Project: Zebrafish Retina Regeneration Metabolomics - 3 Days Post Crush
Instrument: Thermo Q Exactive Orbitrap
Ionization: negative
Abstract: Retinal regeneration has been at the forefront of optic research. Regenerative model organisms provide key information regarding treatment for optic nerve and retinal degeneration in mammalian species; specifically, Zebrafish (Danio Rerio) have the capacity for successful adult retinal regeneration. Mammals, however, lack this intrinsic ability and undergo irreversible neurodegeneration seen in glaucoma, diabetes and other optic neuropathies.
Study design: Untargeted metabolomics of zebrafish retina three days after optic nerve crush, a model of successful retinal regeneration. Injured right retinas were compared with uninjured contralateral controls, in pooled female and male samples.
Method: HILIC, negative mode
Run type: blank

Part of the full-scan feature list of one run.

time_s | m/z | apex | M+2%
339 | 686.960 | 4.3e4 | -
339 | 114.935 | 4.0e4 | -
339 | 545.017 | 4.0e4 | -
339 | 139.051 | 3.3e4 | -
339 | 280.979 | 3.1e4 | -
339 | 166.993 | 2.7e4 | -
339 | 110.035 | 2.4e4 | -
339 | 180.041 | 2.1e4 | -
339 | 158.910 | 1.9e4 | -
340 | 604.957 | 6.2e4 | -
340 | 166.012 | 5.6e4 | -
340 | 154.996 | 3.0e4 | -
340 | 146.035 | 2.8e4 | -
340 | 225.062 | 2.4e4 | -
341 | 159.066 | 1.5e5 | -
341 | 440.950 | 1.1e5 | -
341 | 213.015 | 5.3e4 | -
341 | 125.035 | 3.4e4 | -
342 | 478.935 | 9.7e4 | -
342 | 556.858 | 5.3e4 | -
342 | 163.896 | 4.4e4 | -
342 | 181.049 | 2.7e4 | -
342 | 179.035 | 2.2e4 | -
342 | 180.956 | 2.1e4 | -
342 | 127.896 | 1.9e4 | -
343 | 121.943 | 1.9e5 | -
343 | 168.986 | 1.4e5 | -
343 | 105.018 | 1.3e5 | -
343 | 336.911 | 6.8e4 | -
343 | 157.970 | 6.5e4 | -
343 | 124.001 | 6.3e4 | -
343 | 578.895 | 4.7e4 | -
343 | 165.894 | 4.3e4 | -
343 | 146.982 | 3.0e4 | -
343 | 169.011 | 2.6e4 | -
343 | 105.045 | 2.1e4 | -
344 | 418.914 | 9.7e4 | -
344 | 496.891 | 6.8e4 | -
344 | 202.906 | 3.5e4 | -
344 | 156.920 | 3.3e4 | -
345 | 396.932 | 1.9e5 | -
345 | 414.888 | 1.1e5 | -
345 | 124.996 | 3.7e4 | -
345 | 94.924 | 3.1e4 | -
345 | 191.092 | 2.9e4 | -
345 | 179.071 | 1.8e4 | -
346 | 99.925 | 1.1e5 | -
346 | 474.909 | 5.3e4 | -
346 | 74.961 | 3.6e4 | -
346 | 219.007 | 2.6e4 | -
346 | 80.011 | 2.4e4 | -
346 | 616.826 | 2.3e4 | -
347 | 201.906 | 2.4e5 | -
347 | 237.953 | 1.8e5 | -
347 | 160.937 | 1.1e5 | -
347 | 234.959 | 6.2e4 | -
347 | 92.927 | 4.5e4 | -
347 | 133.040 | 3.2e4 | -
347 | 594.843 | 2.7e4 | -
347 | 191.984 | 2.4e4 | -
347 | 355.979 | 2.1e4 | -
348 | 136.862 | 4.7e4 | -
348 | 211.930 | 3.9e4 | -
348 | 452.906 | 2.9e4 | -
348 | 218.942 | 2.3e4 | -
349 | 394.904 | 3.0e4 | -
349 | 251.149 | 2.7e4 | -
349 | 130.095 | 1.9e4 | -
350 | 99.008 | 2.3e5 | -
350 | 199.022 | 2.0e5 | -
350 | 139.001 | 1.8e5 | -
350 | 290.985 | 1.8e5 | -
350 | 119.023 | 1.6e5 | -
350 | 453.904 | 5.3e4 | -
350 | 133.076 | 3.3e4 | -
350 | 139.998 | 2.1e4 | -
351 | 174.887 | 2.1e4 | -
352 | 474.855 | 9.1e4 | -
353 | 300.022 | 3.4e4 | -
353 | 238.957 | 2.9e4 | -
353 | 168.030 | 2.5e4 | -
354 | 654.811 | 4.7e4 | -
354 | 221.082 | 2.8e4 | -
354 | 238.950 | 2.6e4 | -
356 | 102.055 | 1.2e5 | -
356 | 372.899 | 3.8e4 | -
356 | 117.932 | 3.7e4 | -
356 | 534.876 | 3.0e4 | -
356 | 201.113 | 2.4e4 | -
356 | 390.915 | 2.3e4 | -
357 | 203.092 | 3.4e4 | -
357 | 184.059 | 3.0e4 | -
358 | 534.822 | 4.2e4 | -
358 | 254.907 | 2.9e4 | -
358 | 269.213 | 2.5e4 | -
359 | 173.004 | 3.4e4 | -
359 | 320.840 | 3.2e4 | -
359 | 237.978 | 2.1e4 | -
360 | 278.001 | 5.4e4 | -
360 | 132.953 | 4.7e4 | -
360 | 147.029 | 3.5e4 | -
360 | 166.993 | 2.9e4 | -
361 | 132.867 | 1.6e5 | -
361 | 99.925 | 1.4e5 | -
361 | 165.019 | 1.4e5 | -
361 | 134.865 | 7.4e4 | -
361 | 136.862 | 4.3e4 | -
361 | 194.910 | 4.0e4 | -
361 | 132.056 | 2.8e4 | -
361 | 294.180 | 2.5e4 | -
362 | 441.035 | 2.5e5 | -
362 | 683.227 | 1.3e5 | -
362 | 134.864 | 1.0e5 | -
362 | 415.110 | 5.5e4 | -
362 | 423.034 | 5.2e4 | -
362 | 431.142 | 5.1e4 | -
362 | 172.961 | 3.4e4 | -
362 | 92.024 | 2.9e4 | -
362 | 211.170 | 2.5e4 | -
362 | 119.932 | 2.5e4 | -
363 | 423.113 | 1.7e5 | -
363 | 387.115 | 1.3e5 | -
363 | 479.054 | 9.7e4 | -
363 | 457.051 | 9.1e4 | -
363 | 540.052 | 4.1e4 | -
364 | 78.918 | 2.8e4 | -
364 | 232.931 | 2.8e4 | -
364 | 251.149 | 2.6e4 | -
365 | 211.931 | 8.1e4 | -
365 | 147.029 | 6.8e4 | -
365 | 189.077 | 4.2e4 | -
365 | 372.898 | 3.1e4 | -
366 | 175.061 | 6.2e4 | -
367 | 130.061 | 8.7e4 | -
367 | 212.065 | 8.1e4 | -
367 | 101.059 | 7.1e4 | -
367 | 88.039 | 7.1e4 | -
368 | 573.807 | 4.2e4 | -
369 | 376.892 | 4.4e4 | -
369 | 352.930 | 4.1e4 | -
370 | 103.003 | 1.1e5 | -
370 | 270.004 | 3.6e4 | -
370 | 211.919 | 3.2e4 | -
370 | 162.086 | 2.9e4 | -
370 | 191.092 | 2.5e4 | -
370 | 490.874 | 2.4e4 | -
370 | 168.030 | 2.3e4 | -
371 | 119.946 | 1.5e5 | -
371 | 101.980 | 9.1e4 | -
371 | 394.906 | 4.3e4 | -
371 | 197.155 | 3.7e4 | -
371 | 447.849 | 2.2e4 | -
372 | 201.906 | 1.0e5 | -
372 | 172.953 | 4.2e4 | -
372 | 556.858 | 3.5e4 | -
372 | 147.092 | 3.4e4 | -
373 | 594.843 | 3.9e4 | -
373 | 161.108 | 2.9e4 | -
373 | 260.975 | 2.5e4 | -
373 | 550.841 | 2.5e4 | -
374 | 211.931 | 7.9e4 | -
374 | 132.953 | 5.3e4 | -
374 | 175.061 | 4.9e4 | -
374 | 210.088 | 4.4e4 | -
374 | 294.950 | 3.0e4 | -
374 | 165.055 | 2.7e4 | -
374 | 234.984 | 2.6e4 | -
374 | 418.968 | 2.3e4 | -
375 | 375.895 | 7.0e4 | -
375 | 374.950 | 4.8e4 | -
375 | 316.925 | 4.1e4 | -
375 | 232.931 | 3.6e4 | -
375 | 155.004 | 3.4e4 | -
375 | 119.036 | 3.3e4 | -
375 | 254.907 | 3.0e4 | -
375 | 242.873 | 2.9e4 | -
375 | 92.927 | 2.8e4 | -
376 | 392.906 | 2.2e5 | -
376 | 99.925 | 1.4e5 | -
376 | 450.822 | 3.1e4 | -
376 | 239.872 | 2.9e4 | -
376 | 172.106 | 2.8e4 | -
376 | 88.003 | 2.6e4 | -
376 | 119.932 | 2.5e4 | -
378 | 250.982 | 7.7e4 | -
378 | 117.932 | 3.8e4 | -
378 | 527.801 | 2.4e4 | -
379 | 452.873 | 6.5e4 | -
379 | 232.931 | 3.6e4 | -
379 | 328.960 | 3.1e4 | -
380 | 152.986 | 2.4e5 | -
380 | 132.056 | 3.3e4 | -
380 | 179.997 | 3.0e4 | -
380 | 163.040 | 2.7e4 | -
381 | 237.978 | 3.5e4 | -
381 | 510.811 | 2.5e4 | -
382 | 452.927 | 2.9e4 | -
382 | 247.171 | 2.8e4 | -
382 | 252.885 | 2.4e4 | -
382 | 586.770 | 2.2e4 | -
